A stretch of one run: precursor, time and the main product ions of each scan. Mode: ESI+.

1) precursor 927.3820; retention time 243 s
strong (>30%): 927.383
medium (5-30%): 868.369 867.360
weak (<5%): 925.441 924.520 869.372 808.342 807.335 747.331 687.300 485.250 425.228 371.333 268.264

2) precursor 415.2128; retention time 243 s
strong (>30%): 119.082
medium (5-30%): 413.330 413.281 413.199 413.153 379.303 362.271 348.692 323.089 289.140 221.160 175.068 135.077 120.081

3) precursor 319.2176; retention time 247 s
strong (>30%): 301.219 173.077
medium (5-30%): 303.227 302.213 300.287 253.181 247.149 235.206 191.090 189.160 169.119 157.088 145.082 89.016

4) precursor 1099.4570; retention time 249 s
strong (>30%): 1099.456
medium (5-30%): 1039.437
weak (<5%): 1097.601 1097.525 1095.522 1041.443 1040.444 1030.183 1019.451 979.425 979.370 902.293 672.269 538.296

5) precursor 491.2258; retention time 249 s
strong (>30%): 491.225
medium (5-30%): 489.319 489.284 489.241 488.330 391.214 369.193 335.101 334.096 307.232 223.132 221.118 207.136 149.051

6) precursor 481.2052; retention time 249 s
strong (>30%): 481.207
medium (5-30%): 479.283 479.183 463.265 461.324 421.184 242.157 223.098 221.119 207.139 193.120 179.111 163.070 119.078

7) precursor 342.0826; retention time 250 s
strong (>30%): 283.027 149.057 105.029
medium (5-30%): 342.082 340.114 285.028 284.028 281.027 265.014 238.999 200.982 163.072 150.061 106.033

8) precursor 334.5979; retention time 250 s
strong (>30%): 149.057
medium (5-30%): 285.064 267.055 215.022 197.013 179.000 160.988 150.060 105.029
weak (<5%): 273.079 151.063 106.031

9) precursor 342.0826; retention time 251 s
strong (>30%): 283.026 149.057 105.029
medium (5-30%): 342.083 340.113 285.029 284.029 265.014 238.998 212.983 163.075 150.061 106.032
weak (<5%): 281.031

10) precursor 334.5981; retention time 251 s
strong (>30%): 149.057
medium (5-30%): 285.063 273.075 267.056 215.022 197.010 150.060 105.030
weak (<5%): 179.001 160.989 151.063

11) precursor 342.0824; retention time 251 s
strong (>30%): 283.026 149.056 105.029
medium (5-30%): 342.085 340.114 285.033 281.032 267.014 265.015 238.997 212.984 163.071 150.060 106.033

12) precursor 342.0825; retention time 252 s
strong (>30%): 283.027 163.073 149.056 105.030
medium (5-30%): 342.084 325.235 285.030 284.028 267.017 265.011 240.234 239.000 150.060 106.033

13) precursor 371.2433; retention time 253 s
strong (>30%): 371.242 149.057
medium (5-30%): 369.379 369.270 324.327 285.047 268.263 263.077 189.109 171.103 127.108 125.091 123.112 109.097

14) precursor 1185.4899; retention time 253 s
strong (>30%): 1185.490
weak (<5%): 1127.475 1126.483 1125.482 1113.623 1066.474 1065.453 1005.427 885.382 863.381 642.297 572.327 326.196 219.117

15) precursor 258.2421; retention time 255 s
strong (>30%): 258.246 240.233 76.070
medium (5-30%): 242.210 241.232 225.111 197.055 191.079 183.172 167.103 133.104 132.958 97.060 85.098

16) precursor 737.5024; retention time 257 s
strong (>30%): 737.503
weak (<5%): 735.447 735.361 735.304 734.461 734.413 734.319 733.519 674.292 385.038 243.143 215.125 184.072 133.081

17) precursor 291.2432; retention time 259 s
strong (>30%): 291.243 141.100
medium (5-30%): 274.210 248.237 231.209 161.130 149.130 135.115 121.099 109.097 98.093 95.080 87.050 81.065

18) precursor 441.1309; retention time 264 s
strong (>30%): 441.129
medium (5-30%): 439.280 439.246 424.341 423.325 421.325 421.293 381.197 321.256 304.680 295.228 161.127 154.124 149.064

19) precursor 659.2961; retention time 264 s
strong (>30%): 345.180
medium (5-30%): 346.185 341.215 337.106
weak (<5%): 347.188 342.213 338.103 289.120

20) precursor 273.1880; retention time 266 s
strong (>30%): 273.189
medium (5-30%): 271.327 246.190 245.189 182.100 175.113 175.043 162.131 147.118 125.026 111.076 109.099 98.110
weak (<5%): 94.072

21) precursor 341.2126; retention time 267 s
strong (>30%): 341.210
medium (5-30%): 339.246 339.108 163.074
weak (<5%): 339.182 312.208 307.666 306.273 277.222 273.139 194.032 155.003 141.131 85.096

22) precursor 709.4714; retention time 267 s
strong (>30%): 709.472
weak (<5%): 707.453 707.402 707.307 706.520 706.415 705.661 693.433 682.898 682.399 365.137 337.105 227.118 87.040

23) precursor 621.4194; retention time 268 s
strong (>30%): 621.418
medium (5-30%): 540.007
weak (<5%): 619.378 594.854 594.345 558.012 541.007 477.989 455.992 415.972 393.967 337.108 331.952 274.935

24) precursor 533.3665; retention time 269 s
strong (>30%): 533.367 362.127
medium (5-30%): 503.137 363.130 163.073
weak (<5%): 531.363 504.145 364.126 164.076 105.030

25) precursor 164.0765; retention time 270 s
strong (>30%): 164.076 105.029
medium (5-30%): 106.033

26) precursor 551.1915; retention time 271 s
strong (>30%): 149.057
medium (5-30%): 549.383 549.331 548.382 341.104 333.095 193.085 150.062
weak (<5%): 343.184 194.084 177.111 166.088 163.073 133.084

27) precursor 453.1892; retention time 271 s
strong (>30%): 453.189
weak (<5%): 451.307 437.342 435.288 369.159 331.181 317.198 313.162 295.077 291.183 273.172 261.128 163.133 133.086

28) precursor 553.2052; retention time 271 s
strong (>30%): 553.205
medium (5-30%): 551.318 333.093 149.058
weak (<5%): 551.656 551.567 550.629 550.379 550.324 293.213 255.153 193.085 133.083 89.054

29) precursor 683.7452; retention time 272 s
strong (>30%): 683.737
medium (5-30%): 682.079 681.742 681.410 366.140 365.137 338.106 291.233 221.137 210.113 177.108 144.074 133.082 89.054

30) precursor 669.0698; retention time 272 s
strong (>30%): 669.061 133.084
medium (5-30%): 667.402 667.064 319.286 291.233 272.258 254.144 232.129 210.117 177.111 155.098 144.074 89.055

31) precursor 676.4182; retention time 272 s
strong (>30%): 365.135 337.106 177.110 133.083
medium (5-30%): 366.137 338.109 232.125 221.138 210.116 188.101 168.105 144.074 124.076 89.055

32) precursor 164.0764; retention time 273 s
strong (>30%): 164.077 105.029
medium (5-30%): 106.032

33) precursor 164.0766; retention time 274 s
strong (>30%): 164.077 105.029
medium (5-30%): 106.033

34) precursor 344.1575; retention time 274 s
strong (>30%): 163.073
medium (5-30%): 164.076 105.029

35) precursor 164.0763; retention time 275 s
strong (>30%): 164.077 105.029
medium (5-30%): 106.032

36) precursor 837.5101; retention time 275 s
strong (>30%): 837.500
medium (5-30%): 835.521 835.018 177.110 133.083
weak (<5%): 834.491 804.497 291.230 265.163 247.204 243.152 221.137 89.055 87.039

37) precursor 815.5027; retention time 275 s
strong (>30%): 813.506 813.006 812.480 291.231 221.136 177.110 133.083 89.055
medium (5-30%): 265.165 247.206 243.152 199.123 155.098 87.039

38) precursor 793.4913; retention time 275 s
strong (>30%): 791.492 790.987 790.466 291.232 247.205 221.138 177.109 133.082 89.055
medium (5-30%): 265.165 243.150 199.124 175.094 87.039

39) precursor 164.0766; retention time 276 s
strong (>30%): 105.029
medium (5-30%): 164.077 106.033

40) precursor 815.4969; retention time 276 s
strong (>30%): 815.486
medium (5-30%): 813.508 813.004 812.477 291.234 221.140 177.111 133.082 89.054
weak (<5%): 782.481 265.164 247.204 243.151 155.097

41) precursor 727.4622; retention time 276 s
strong (>30%): 725.455 724.946 291.232 265.164 243.151 221.137 199.124 177.111 133.083 89.055
medium (5-30%): 724.427 247.206 155.097 87.039

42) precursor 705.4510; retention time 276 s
strong (>30%): 365.136
medium (5-30%): 366.139
weak (<5%): 221.138 177.111 133.083 89.055

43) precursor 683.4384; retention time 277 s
strong (>30%): 291.232 247.207 243.151 221.138 199.124 177.110 133.083 89.055
medium (5-30%): 681.430 680.922 265.164 165.090 155.097 87.039

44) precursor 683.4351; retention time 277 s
strong (>30%): 681.427 680.924 291.232 243.151 221.137 199.124 177.111 133.083 89.055
medium (5-30%): 681.932 680.400 265.164 247.204 155.097

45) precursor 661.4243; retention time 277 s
strong (>30%): 291.232 221.138 177.111 155.096 133.083 89.055
medium (5-30%): 659.412 658.905 658.389 265.164 247.206 243.152 199.124 165.089

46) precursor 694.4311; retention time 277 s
strong (>30%): 694.430 451.230 333.216 291.231 276.156 254.142 232.129 210.114 188.101 177.111 166.088 144.074 133.083 89.055

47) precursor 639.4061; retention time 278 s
strong (>30%): 637.403 636.900 291.231 243.151 221.138 199.124 177.110 155.096 133.083 89.055
medium (5-30%): 636.375 265.164 247.205 165.089

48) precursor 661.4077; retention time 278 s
strong (>30%): 659.415 658.913 658.385 291.231 221.138 199.124 177.111 133.082 89.055
medium (5-30%): 265.164 247.205 243.150 165.089 155.097

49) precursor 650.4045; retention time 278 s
strong (>30%): 650.404 451.230 407.204 291.230 254.141 247.205 232.128 210.115 188.101 177.110 166.088 144.074 133.083 89.055

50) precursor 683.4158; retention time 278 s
strong (>30%): 683.408
medium (5-30%): 681.429 680.927 291.231 177.111 133.083 89.055
weak (<5%): 680.400 247.204 243.150 221.137 199.123 155.097 87.040

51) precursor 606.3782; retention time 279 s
strong (>30%): 495.257 451.230 291.232 254.142 247.205 232.129 210.116 188.101 177.110 166.088 144.074 133.082 89.055
medium (5-30%): 333.217

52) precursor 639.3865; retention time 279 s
strong (>30%): 639.382
medium (5-30%): 636.896 636.372 177.111 133.082 89.055
weak (<5%): 637.404 291.231 247.204 243.151 221.138 199.123 165.090 155.096

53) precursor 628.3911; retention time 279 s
strong (>30%): 628.392 625.857 625.355 451.230 311.202 291.232 254.141 232.129 188.102 177.110 166.088 144.074 133.082 89.055

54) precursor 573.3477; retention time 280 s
strong (>30%): 573.343
medium (5-30%): 221.138 177.110 133.082 89.054
weak (<5%): 571.347 570.843 570.334 291.230 247.205 199.124 165.090 155.097 121.061

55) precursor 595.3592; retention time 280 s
strong (>30%): 595.356
medium (5-30%): 177.110 133.083
weak (<5%): 593.376 592.877 592.348 291.230 247.206 221.138 199.124 165.089 155.097 121.061 89.054

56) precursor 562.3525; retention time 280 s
strong (>30%): 451.229 407.202 291.231 247.204 232.129 210.114 188.102 177.111 166.089 165.089 144.074 133.083 89.055 85.096

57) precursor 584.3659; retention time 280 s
strong (>30%): 584.364 581.333 451.232 291.233 254.141 232.129 210.115 188.103 177.110 166.088 144.074 133.083 89.055
medium (5-30%): 247.205

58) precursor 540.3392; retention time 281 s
strong (>30%): 537.311 451.229 407.205 291.232 247.207 210.114 188.102 177.111 166.088 165.088 133.082 121.061 89.054 85.096

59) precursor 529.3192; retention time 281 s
strong (>30%): 529.317
medium (5-30%): 177.111 133.083 89.055
weak (<5%): 527.314 526.811 526.310 291.232 247.204 221.137 199.124 165.089 121.060 85.096

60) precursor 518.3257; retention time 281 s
strong (>30%): 451.231 407.204 291.232 247.205 210.116 188.101 177.111 166.088 133.083 121.062 89.055 85.096
medium (5-30%): 311.201 144.075

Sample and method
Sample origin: Homo sapiens
MS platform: maXis
Clinical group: healthy
Material: skin
Data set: DrugMetabolism
